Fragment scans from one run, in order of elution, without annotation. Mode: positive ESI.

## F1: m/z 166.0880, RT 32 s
121.0859 | 12
120.0820 | 100
119.0742 | 3
105.0487 | 4
104.0597 | 8
103.0557 | 71
93.0714 | 5
91.0559 | 7
84.9605 | 9
79.0554 | 4

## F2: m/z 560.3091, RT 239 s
560.3093 | 100
557.8082 | 5
557.2979 | 14
144.0758 | 6
133.0887 | 5
89.0616 | 4

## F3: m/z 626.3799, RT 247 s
624.0344 | 29
623.0322 | 100
622.0321 | 6
559.0185 | 4
542.0137 | 3
541.0128 | 12
540.0052 | 2
478.9941 | 4
477.9966 | 2
476.9978 | 2
456.9912 | 1
416.9737 | 1
415.9766 | 1
414.9743 | 1
394.9728 | 2
393.9711 | 2
353.9565 | 1
289.9460 | 1

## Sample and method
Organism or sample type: Mus musculus
Mass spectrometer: impact
This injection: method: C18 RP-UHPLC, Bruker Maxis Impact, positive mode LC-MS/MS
